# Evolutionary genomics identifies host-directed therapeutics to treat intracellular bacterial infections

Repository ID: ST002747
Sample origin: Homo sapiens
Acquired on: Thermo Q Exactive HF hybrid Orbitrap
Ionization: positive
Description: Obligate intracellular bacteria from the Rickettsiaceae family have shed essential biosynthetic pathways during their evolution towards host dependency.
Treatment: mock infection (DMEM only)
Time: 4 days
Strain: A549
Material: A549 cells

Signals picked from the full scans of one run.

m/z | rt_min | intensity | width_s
800.5789 | 4.18 | 3.6e6 | 8
866.5898 | 4.18 | 1.7e6 | 4
786.6019 | 4.18 | 1.1e6 | 4
1455.0039 | 4.18 | 7.9e5 | 3
717.5537 | 4.19 | 9.3e6 | 3
821.5320 | 4.19 | 9.0e6 | 4
339.2888 | 4.19 | 9.0e6 | 5
385.2731 | 4.19 | 7.9e6 | 4
780.5397 | 4.19 | 7.7e6 | 4
843.5138 | 4.19 | 5.8e6 | 4
662.5113 | 4.19 | 5.0e6 | 8
908.6368 | 4.19 | 2.8e6 | 4
803.5193 | 4.19 | 2.1e6 | 4
942.6057 | 4.19 | 1.4e6 | 3
879.5853 | 4.19 | 1.1e6 | 4
852.5743 | 4.19 | 9.1e5 | 3
894.6208 | 4.19 | 8.6e5 | 3
1549.0461 | 4.19 | 3.9e6 | 3
774.5641 | 4.19 | 3.8e6 | 6
922.6521 | 4.19 | 2.8e6 | 4
700.4911 | 4.19 | 1.6e6 | 4
814.6298 | 4.19 | 1.4e6 | 4
740.5210 | 4.19 | 1.3e6 | 14
810.6001 | 4.19 | 1.3e6 | 14
1523.0310 | 4.19 | 1.2e6 | 4
520.5089 | 4.19 | 9.5e5 | 79
782.5715 | 4.19 | 8.3e5 | 5
734.5680 | 4.20 | 2.3e6 | 4
764.6142 | 4.20 | 2.2e6 | 4
1175.7013 | 4.20 | 1.7e6 | 3
569.5135 | 4.21 | 1.1e6 | 3
1170.7464 | 4.21 | 1.4e6 | 4
788.6159 | 4.22 | 4.6e6 | 7
712.5260 | 4.22 | 3.4e6 | 4
786.5698 | 4.22 | 1.7e6 | 8
772.5495 | 4.22 | 1.0e6 | 6
1518.0474 | 4.22 | 8.7e5 | 3
828.6098 | 4.23 | 1.9e6 | 7
1496.0676 | 4.23 | 1.7e6 | 3
746.5326 | 4.23 | 9.6e5 | 5
1430.0178 | 4.23 | 8.4e5 | 5
674.5321 | 4.24 | 1.7e6 | 3
660.4958 | 4.24 | 1.3e6 | 8
824.5792 | 4.24 | 9.3e5 | 22
778.5942 | 4.24 | 4.7e6 | 4
1403.0590 | 4.24 | 3.6e6 | 3
1377.0417 | 4.24 | 1.9e6 | 3
808.5853 | 4.24 | 1.2e6 | 6
1444.0335 | 4.24 | 9.8e5 | 4
676.8607 | 4.24 | 8.0e5 | 3
1350.0792 | 4.25 | 7.7e6 | 3
311.2576 | 4.25 | 3.4e6 | 8
1422.0517 | 4.25 | 1.6e6 | 3
733.5961 | 4.25 | 1.5e6 | 3
1453.0706 | 4.25 | 8.7e5 | 4
714.5056 | 4.25 | 8.5e5 | 15
838.6323 | 4.26 | 8.5e5 | 5
832.5743 | 4.26 | 8.2e5 | 7
1522.0814 | 4.26 | 8.0e5 | 3
566.4180 | 4.27 | 5.8e6 | 3
750.5051 | 4.27 | 2.5e6 | 13
592.4339 | 4.27 | 2.1e6 | 4
708.5538 | 4.27 | 1.0e6 | 4
713.4981 | 4.27 | 9.9e5 | 3
864.5743 | 4.27 | 8.3e6 | 5
790.6306 | 4.27 | 4.1e6 | 4
301.7946 | 4.27 | 2.1e6 | 2
365.3047 | 4.27 | 1.2e6 | 3
847.5482 | 4.27 | 1.2e6 | 4
700.5280 | 4.28 | 1.2e6 | 6
784.5844 | 4.29 | 2.0e6 | 5
769.4984 | 4.29 | 1.4e6 | 4
828.5541 | 4.29 | 1.2e6 | 6
850.5438 | 4.29 | 4.9e6 | 4
833.5174 | 4.29 | 1.2e6 | 3
888.5738 | 4.30 | 1.5e6 | 4
760.5864 | 4.30 | 1.5e6 | 10
900.5589 | 4.31 | 3.6e6 | 4
826.5933 | 4.31 | 2.0e6 | 6
573.4877 | 4.31 | 2.0e6 | 4
736.4909 | 4.32 | 3.8e6 | 4
758.5701 | 4.32 | 1.7e6 | 4
841.5786 | 4.32 | 1.2e6 | 5
1406.0197 | 4.32 | 8.4e6 | 3
747.5156 | 4.32 | 3.8e6 | 8
1482.1160 | 4.32 | 2.0e6 | 2
301.7870 | 4.32 | 1.7e6 | 3
1454.0762 | 4.32 | 1.6e6 | 2
1425.0136 | 4.32 | 1.2e6 | 4
1413.9852 | 4.32 | 9.6e5 | 3
1455.0863 | 4.33 | 2.8e6 | 4
1429.0742 | 4.33 | 2.8e6 | 4
1456.0271 | 4.33 | 2.7e6 | 3
737.5601 | 4.33 | 2.1e6 | 4
1394.0217 | 4.33 | 1.7e6 | 5
686.4745 | 4.33 | 1.5e6 | 5
716.4636 | 4.33 | 1.1e6 | 3
1480.0889 | 4.33 | 9.2e5 | 3
725.5482 | 4.33 | 8.3e5 | 4
688.5261 | 4.34 | 4.0e6 | 11
